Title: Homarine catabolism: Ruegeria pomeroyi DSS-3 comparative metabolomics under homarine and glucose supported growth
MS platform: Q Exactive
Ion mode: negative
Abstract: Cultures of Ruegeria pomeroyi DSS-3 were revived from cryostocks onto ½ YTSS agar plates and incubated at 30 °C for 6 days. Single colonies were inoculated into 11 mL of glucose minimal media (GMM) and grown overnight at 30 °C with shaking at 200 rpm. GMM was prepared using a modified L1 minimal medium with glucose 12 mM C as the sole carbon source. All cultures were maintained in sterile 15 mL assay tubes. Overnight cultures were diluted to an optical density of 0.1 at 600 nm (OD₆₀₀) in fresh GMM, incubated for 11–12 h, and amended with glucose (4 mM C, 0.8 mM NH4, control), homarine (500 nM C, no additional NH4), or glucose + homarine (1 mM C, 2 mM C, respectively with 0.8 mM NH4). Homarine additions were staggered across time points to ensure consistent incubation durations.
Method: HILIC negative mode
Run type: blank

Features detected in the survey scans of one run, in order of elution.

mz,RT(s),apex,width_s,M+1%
104.024,520,4.1e4,10,-
154.061,520,4.0e4,7,-
116.034,520,3.7e4,9,-
124.050,520,1.9e5,11,-
95.024,520,1.2e5,14,-
175.021,520,8.0e4,10,-
95.975,520,6.8e4,78,-
165.077,520,5.3e4,22,-
150.030,520,4.2e4,21,-
92.032,520,3.9e4,13,-
174.954,521,1.5e5,15,-
123.901,521,7.0e4,20,-
234.921,521,4.3e4,24,-
139.050,521,3.2e4,13,-
175.062,522,1.3e5,28,-
102.055,522,1.2e5,113,-
210.998,522,5.3e4,7,-
213.783,522,5.0e4,5,-
82.048,522,3.5e4,11,-
230.916,523,4.9e4,7,-
364.889,524,1.2e5,10,-
268.901,524,6.3e4,20,-
366.886,524,5.6e4,17,-
61.037,524,4.0e4,7,-
288.909,525,2.8e5,40,-
136.012,525,9.2e4,12,-
84.989,525,3.8e4,7,-
173.046,526,6.9e4,15,-
61.016,526,6.9e4,13,-
183.067,526,6.6e4,16,-
184.062,526,6.6e4,10,-
112.014,526,5.6e4,72,-
200.093,526,5.1e4,18,-
225.089,526,4.8e4,7,-
289.908,526,4.6e4,25,-
110.043,526,4.5e4,19,-
156.056,526,4.0e4,16,-
174.078,526,3.2e4,13,-
287.911,527,1.0e5,35,-
61.005,527,3.6e4,7,-
194.905,528,1.3e5,28,-
304.933,528,5.6e4,11,-
61.026,528,4.2e4,21,-
170.832,529,1.3e5,15,-
124.121,529,1.3e5,20,-
168.835,529,7.9e4,14,-
189.015,529,5.1e4,15,-
221.154,530,3.4e4,10,-
270.898,530,3.4e4,7,-
91.021,531,8.6e4,120,-
306.930,531,6.2e4,10,-
134.896,532,3.6e4,8,-
69.008,534,4.5e4,8,-
329.153,534,5.7e4,21,-
330.166,534,5.2e4,28,-
108.995,534,3.4e4,21,-
87.019,534,3.2e4,29,-
132.953,535,1.2e5,28,-
67.029,535,4.1e4,8,-
120.056,536,2.5e5,9,-
147.067,536,1.4e5,7,-
122.035,536,1.1e5,8,-
189.077,536,9.8e4,11,-
152.883,536,6.5e4,35,-
170.996,536,5.2e4,44,-
146.035,536,4.8e4,8,-
191.093,536,3.8e4,9,-
137.891,536,3.8e4,21,-
173.957,536,3.6e4,15,-
179.034,536,3.4e4,6,-
209.934,537,3.4e5,33,16
242.103,537,6.8e4,23,-
132.899,537,4.7e4,23,-
130.956,538,2.5e5,42,-
225.026,538,1.7e5,25,-
188.092,538,1.4e5,21,-
328.168,538,1.3e5,20,-
74.961,538,6.5e4,41,-
166.061,538,3.2e4,8,-
128.891,539,1.7e5,8,-
238.128,539,5.1e4,18,-
239.066,539,4.8e4,9,-
273.101,539,4.8e4,8,-
164.034,539,3.9e4,22,-
212.935,539,3.7e4,9,-
173.828,540,6.7e4,31,-
155.910,541,1.3e5,16,17
80.964,542,3.4e5,4,-
223.028,542,1.9e5,22,-
227.023,542,8.6e4,16,-
336.898,543,1.1e5,31,31
156.042,543,9.9e4,9,-
172.830,543,6.2e4,26,-
146.035,543,4.0e4,9,-
200.093,543,3.7e4,11,-
132.992,543,3.3e4,22,-
66.008,544,9.7e4,6,-
150.886,544,5.6e4,28,-
140.046,544,4.9e4,8,-
182.929,544,4.5e4,12,-
319.056,544,4.4e4,23,-
113.034,544,3.6e4,36,-
335.902,544,3.5e4,23,-
146.024,544,3.3e4,6,-
212.928,545,1.0e5,24,-
135.894,545,8.6e4,40,-
82.048,545,3.4e4,12,-
158.039,546,4.2e4,9,-
107.037,546,3.8e4,18,-
187.097,547,1.1e5,16,-
136.891,548,2.2e5,52,-
333.915,548,7.2e4,9,-
169.097,548,6.8e4,35,-
116.034,548,4.8e4,57,-
233.924,548,3.9e4,37,-
311.169,548,3.2e4,17,-
110.898,549,6.3e4,64,-
259.921,549,5.2e4,34,-
61.004,549,3.2e4,19,-
128.998,550,2.1e5,33,-
110.035,550,1.3e5,43,-
84.019,550,6.5e4,20,-
315.905,550,3.5e4,26,-
100.003,550,3.4e4,16,-
165.077,551,4.6e4,5,-
129.055,551,3.7e4,44,-
331.919,552,1.8e5,56,-
130.995,552,1.6e5,26,-
112.998,553,1.2e5,107,-
162.078,553,3.3e4,32,-
121.043,554,4.2e4,46,-
173.957,555,3.7e4,6,-
62.984,555,3.6e4,52,-
61.017,556,6.1e4,13,-
210.078,556,4.8e4,23,-
406.902,556,4.7e4,29,-
166.061,556,3.2e4,21,-
132.867,557,2.8e5,52,-
276.932,557,8.2e4,56,-
109.039,560,3.4e5,9,-
248.054,560,1.7e5,57,-
172.027,560,5.0e4,14,-
160.062,560,3.8e4,22,-
260.918,560,3.3e4,22,-
196.064,561,8.5e4,60,-
184.062,561,4.8e4,8,-
225.089,561,4.8e4,25,-
133.040,561,4.5e4,24,-
190.073,561,4.2e4,44,-
134.071,561,4.1e4,24,-
90.009,563,6.5e4,30,-
89.013,563,5.1e4,39,-
133.059,563,4.2e4,19,-
174.077,563,3.4e4,37,-
121.099,565,4.0e4,13,-
88.003,565,2.7e5,33,-
97.972,565,7.2e4,51,-
61.016,567,4.3e4,8,-
99.969,567,3.3e4,41,-
210.937,569,3.2e4,18,-
133.051,570,1.9e5,12,-
131.035,570,1.8e5,12,-
152.045,570,6.7e4,6,-
116.024,570,5.1e4,23,-
140.045,570,4.7e4,30,-
67.029,570,4.5e4,11,-
150.030,570,4.0e4,17,-
134.071,570,3.9e4,10,-
195.044,570,3.4e4,5,-
98.035,570,3.4e4,10,-
84.989,572,5.4e4,100,-
123.948,572,4.3e4,25,-
156.996,572,3.6e4,27,-
80.024,572,3.2e4,21,-
197.973,574,7.0e4,26,-
98.973,574,5.1e4,50,-
195.975,575,1.1e5,27,-
108.901,575,8.2e4,63,-
63.999,575,3.4e4,9,-
142.972,576,1.5e5,28,-
252.941,576,4.4e4,43,-
130.040,577,1.8e5,12,-
184.007,577,1.1e5,78,-
87.971,577,1.1e5,31,-
68.994,577,7.2e4,37,-
172.062,577,6.7e4,10,-
183.067,577,5.0e4,42,-
250.049,577,3.9e4,47,-
156.056,577,3.9e4,22,-
169.051,577,3.3e4,10,-
88.003,578,3.1e5,7,-
144.969,578,5.5e4,21,-
89.968,579,8.5e4,29,-
117.018,579,1.8e5,58,-
110.925,579,3.2e4,32,-
74.939,580,9.2e4,36,-
198.954,580,7.2e4,41,-
88.003,583,3.1e5,6,-
125.945,583,4.3e4,21,-
140.975,584,1.6e5,28,-
193.978,584,8.8e4,23,-
95.979,588,2.3e5,7,-
136.862,588,1.1e5,76,-
61.017,588,3.5e4,7,-
258.921,592,2.1e5,57,-
146.866,592,8.5e4,31,-
132.992,592,3.5e4,8,-
332.916,593,3.0e5,59,-
329.922,593,1.7e5,58,-
96.921,593,1.3e5,62,-
257.925,593,7.3e4,22,-
148.863,593,3.8e4,23,-
207.029,594,1.3e5,9,-
119.024,594,5.2e4,9,-
92.024,595,2.3e5,8,-
65.013,595,1.9e5,7,-
163.062,595,1.7e5,7,-
131.035,595,1.6e5,8,-
133.051,595,1.3e5,18,-
122.035,595,1.2e5,16,-
175.061,595,1.1e5,10,-
311.912,595,1.0e5,9,-
147.067,595,1.0e5,11,-
173.082,595,7.7e4,10,-
152.883,595,5.8e4,11,-
227.023,595,5.7e4,8,-
146.035,595,5.0e4,6,-
90.009,595,4.8e4,14,-
161.082,595,4.8e4,9,-
108.038,595,4.5e4,6,-
163.039,595,4.0e4,10,-
191.056,595,3.5e4,14,-
107.037,595,3.4e4,10,-
128.998,595,2.3e5,12,-
314.905,595,1.6e5,15,-
130.995,595,1.6e5,11,-
215.032,595,1.2e5,10,-
336.899,595,1.1e5,10,-
144.869,595,8.6e4,18,-
108.019,595,8.0e4,10,-
150.886,595,7.1e4,11,-
61.016,595,6.4e4,8,-
202.073,595,5.5e4,7,-
160.051,595,4.9e4,15,-
164.046,595,4.1e4,5,-
166.061,595,4.0e4,9,-
165.077,595,3.9e4,25,-
329.153,595,3.8e4,9,-
223.029,596,1.9e5,9,-
225.026,596,1.9e5,9,-
211.931,596,1.5e5,10,-
132.953,596,1.1e5,12,-
173.828,596,5.7e4,12,-
217.029,596,5.3e4,6,-
390.886,596,4.5e4,13,-
319.056,596,3.4e4,8,-
155.910,597,2.5e5,5,-
157.907,597,1.8e5,6,-
277.093,597,1.1e5,7,-
242.103,597,6.7e4,10,-
159.904,597,5.2e4,7,-
171.138,597,5.1e4,43,-
184.062,597,5.0e4,13,-
67.029,597,4.9e4,14,-
88.003,598,2.9e5,32,-
171.831,598,2.6e5,12,-
201.000,598,2.5e5,8,-
170.832,598,1.2e5,7,-
212.928,598,9.8e4,8,-
172.830,598,7.1e4,7,-
168.835,598,7.1e4,6,-
268.901,598,6.3e4,7,-
74.961,598,6.1e4,10,-
93.013,598,5.2e4,7,-
289.908,598,4.3e4,11,-
201.077,598,3.9e4,11,-
99.008,598,3.4e4,14,-
288.909,599,2.9e5,12,-
287.911,599,1.4e5,11,-
199.004,599,1.0e5,12,-
203.093,599,3.2e4,16,-
134.864,600,2.7e5,79,-
66.008,600,2.0e5,13,-
78.918,600,9.6e4,17,-
364.889,600,9.3e4,10,-
72.992,600,8.9e4,11,-
226.835,600,4.7e4,55,-
230.916,600,3.9e4,6,-
61.017,601,9.6e4,5,-
168.049,602,3.8e4,6,-
61.036,603,1.1e5,26,-
91.021,603,1.0e5,40,-
82.048,603,3.9e4,22,-
116.958,603,3.3e4,7,-
98.948,605,2.7e5,27,-
115.006,605,6.1e4,22,-
127.050,605,3.8e4,16,-
85.028,606,1.0e5,19,-
123.901,606,9.3e4,42,-
138.970,606,6.1e4,25,-
214.080,607,1.2e5,25,-
180.957,607,4.6e4,5,-
165.077,607,3.4e4,12,-
90.008,608,7.2e4,7,-
239.140,608,6.9e4,22,-
116.024,608,5.9e4,7,-
167.057,608,5.9e4,71,-
201.077,608,5.6e4,6,-
152.046,608,5.6e4,9,-
108.055,608,5.5e4,17,-
123.019,608,3.7e4,13,-
210.078,608,3.7e4,12,-
102.055,609,8.3e4,27,-
93.008,609,6.1e4,14,-
221.154,609,4.0e4,17,-
129.018,610,2.6e5,15,-
187.061,610,7.4e4,26,-
149.046,610,6.8e4,7,-
156.980,610,5.9e4,25,-
166.956,610,5.8e4,18,-
146.035,610,5.6e4,14,-
135.055,610,5.2e4,13,-
133.040,610,4.8e4,20,-
61.007,610,4.5e4,7,-
61.026,610,4.1e4,16,-
185.082,610,3.5e4,10,-
61.017,611,1.3e5,10,-
293.891,611,4.1e4,4,-
206.046,612,4.3e4,46,-
138.030,612,3.5e4,9,-
100.039,613,5.6e4,33,-
113.034,613,4.6e4,25,-
115.039,614,7.1e4,51,-
173.046,614,5.9e4,14,-
225.089,614,5.7e4,15,-
133.059,614,5.3e4,26,-
115.005,614,5.0e4,20,-
200.094,614,4.3e4,10,-
94.029,614,4.2e4,12,-
119.060,614,3.7e4,20,-
61.002,616,1.7e5,7,-
95.975,616,1.6e5,32,-
96.055,616,5.8e4,15,-
129.055,616,4.3e4,19,-
214.080,617,1.2e5,26,-
128.009,617,6.2e4,22,-
202.073,617,5.5e4,14,-
136.936,617,4.4e4,16,-
354.866,617,4.3e4,17,-
216.089,617,4.1e4,6,-
117.927,618,4.0e4,15,-
61.027,619,4.9e4,30,-
68.994,619,4.9e4,11,-
170.996,620,5.2e4,41,-
100.945,621,1.0e5,96,-
272.883,621,4.5e4,20,-
63.999,622,7.4e4,70,-
154.086,622,3.3e4,17,-
341.108,622,3.2e4,8,-
127.025,623,5.7e4,10,-
227.201,623,4.5e4,40,-
71.013,624,1.4e5,18,-
168.024,624,4.6e4,7,-
61.014,625,8.2e4,29,-
379.975,625,5.7e4,10,-
79.956,625,4.6e4,8,-
61.004,626,4.2e4,9,-
129.055,626,3.9e4,14,-
301.998,627,8.8e4,11,-
123.019,627,3.4e4,5,-
68.994,628,5.1e4,24,-
112.014,628,3.9e4,21,-
121.028,629,1.1e5,38,-
130.027,629,8.1e4,11,-
195.939,629,4.1e4,10,-
134.071,629,4.1e4,10,-
201.077,629,4.0e4,7,-
165.040,629,3.6e4,13,-
122.035,630,1.6e5,12,-
172.062,630,8.0e4,10,-
135.067,630,6.2e4,8,-
69.008,630,4.4e4,8,-
166.061,630,4.4e4,29,-
135.055,630,3.5e4,7,-
203.093,630,3.4e4,20,-
294.888,630,4.1e4,29,-
82.048,630,4.1e4,14,-
123.920,630,3.3e4,9,-
108.055,632,7.0e4,13,-
202.073,632,6.8e4,14,-
146.024,632,5.2e4,8,-
152.046,632,4.4e4,15,-
110.024,632,3.9e4,8,-
147.029,632,3.5e4,30,-
221.154,633,3.3e4,5,-
160.051,634,4.1e4,20,-
123.055,636,1.8e5,24,-
90.008,636,7.0e4,8,-
216.089,636,4.9e4,15,-
200.094,636,4.3e4,11,-
